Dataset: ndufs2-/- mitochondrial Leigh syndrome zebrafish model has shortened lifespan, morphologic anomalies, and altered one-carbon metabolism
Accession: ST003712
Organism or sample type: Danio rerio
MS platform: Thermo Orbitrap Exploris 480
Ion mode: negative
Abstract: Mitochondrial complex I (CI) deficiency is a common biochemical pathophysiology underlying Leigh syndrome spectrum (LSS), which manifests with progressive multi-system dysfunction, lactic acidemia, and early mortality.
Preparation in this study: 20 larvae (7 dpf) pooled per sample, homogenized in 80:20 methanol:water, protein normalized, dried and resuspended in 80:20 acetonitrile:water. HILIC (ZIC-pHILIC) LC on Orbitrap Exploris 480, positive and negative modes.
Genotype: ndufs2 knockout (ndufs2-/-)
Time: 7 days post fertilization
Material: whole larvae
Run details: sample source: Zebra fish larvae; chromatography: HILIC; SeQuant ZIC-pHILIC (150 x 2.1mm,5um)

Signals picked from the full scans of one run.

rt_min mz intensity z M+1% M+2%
4.47 141.017 3.7e6 - - -
4.51 294.085 2.3e7 - - -
4.51 128.010 1.1e7 - - -
4.63 234.064 8.5e6 - - -
4.63 243.063 3.4e6 - - -
4.63 376.088 3.1e6 - - -
4.63 82.954 2.5e6 - - -
4.71 378.046 7.9e6 1 10 31
4.71 128.010 7.1e6 - - -
4.71 135.032 6.6e6 - - -
4.71 294.089 2.4e6 - - -
4.73 82.954 5.9e6 - - -
4.73 611.159 4.6e6 1 22 3
4.73 357.080 3.8e6 1 13 -
4.80 294.085 3.4e8 1 12 1
4.80 589.177 4.1e7 1 22 3
4.80 295.082 6.6e6 1 12 9
4.80 243.063 5.4e6 1 9 -
4.82 234.064 1.6e7 1 10 -
4.82 279.040 3.7e6 1 8 30
4.85 135.031 3.6e7 1 6 -
4.85 283.265 1.2e7 - - -
4.85 294.080 2.4e6 - - -
4.87 531.171 1.5e7 1 22 2
4.87 128.010 6.8e6 - - -
4.90 135.032 3.8e7 1 6 -
4.90 473.166 3.0e6 - - -
4.90 224.060 2.8e6 1 6 6
4.92 236.079 8.2e7 1 10 1
4.92 284.268 2.5e6 1 11 -
4.94 135.032 3.0e7 - - -
4.94 255.234 1.3e7 - - -
4.97 103.040 5.8e6 - - -
4.99 165.023 6.1e6 1 6 5
4.99 473.166 4.7e6 1 20 -
5.06 103.040 9.2e7 1 0 1
5.06 115.040 2.6e6 1 6 -
5.09 292.069 6.3e6 1 12 -
5.11 103.040 1.1e8 1 0 1
5.14 104.044 5.1e6 1 2 -
5.16 103.040 1.1e8 1 0 1
5.16 215.074 1.4e7 1 9 1
5.16 214.077 3.6e6 1 9 36
5.18 87.009 3.6e6 1 4 -
5.21 103.040 9.4e7 - - -
5.23 170.021 3.7e6 1 6 -
5.23 295.088 3.5e6 - - -
5.28 234.064 5.6e7 1 10 1
5.30 195.034 3.5e6 - - -
5.33 164.072 2.2e6 - - -
5.35 128.010 7.2e6 - - -
5.40 164.072 2.2e7 1 9 -
5.40 195.034 7.7e6 1 6 5
5.42 141.017 5.6e6 - - -
5.45 130.088 4.8e6 - - -
5.49 164.072 6.4e7 1 10 1
5.57 130.088 2.3e8 1 5 -
5.57 267.074 7.1e6 1 11 1
5.57 128.010 6.9e6 - - -
5.57 146.966 4.8e6 - - -
5.59 131.091 1.5e7 1 4 -
5.59 254.016 7.0e6 1 6 -
5.61 130.088 2.3e8 1 5 -
5.61 283.165 2.8e6 1 14 -
5.64 283.265 1.2e7 1 21 2
5.64 210.089 1.1e7 1 9 -
5.64 226.997 3.7e6 - - -
5.66 130.088 2.6e8 - - -
5.66 218.104 5.2e7 - - -
5.66 128.010 8.1e6 - - -
5.66 281.100 5.7e6 1 10 -
5.66 212.091 4.0e6 1 9 -
5.66 154.026 2.4e6 1 6 -
5.73 254.016 5.4e6 - - -
5.73 219.107 4.7e6 1 5 -
5.76 130.051 2.8e6 1 6 -
5.76 101.025 2.4e6 - - -
5.78 255.233 1.2e7 - - -
5.80 103.040 6.7e6 - - -
5.80 212.091 2.8e6 - - -
5.83 130.088 1.6e8 1 0 -
5.83 131.091 1.7e7 - - -
5.83 226.997 9.5e6 1 6 29
5.83 128.010 9.3e6 - - -
5.85 103.040 1.2e7 1 5 -
5.85 181.051 7.7e6 1 9 -
5.85 101.025 4.5e6 - - -
5.87 150.042 6.6e6 1 10 -
5.87 141.017 5.7e6 - - -
5.87 190.072 3.5e6 1 6 -
5.92 101.025 4.2e6 - - -
5.95 151.026 9.8e6 1 7 -
5.95 187.042 5.8e6 - - -
5.95 180.053 4.3e6 1 7 -
5.99 89.025 4.0e8 1 7 -
6.02 89.025 6.1e8 1 0 1
6.02 187.042 1.4e8 1 6 1
6.02 150.042 4.0e7 1 6 -
6.04 186.046 3.3e7 1 7 27
6.04 203.083 2.0e7 1 11 1
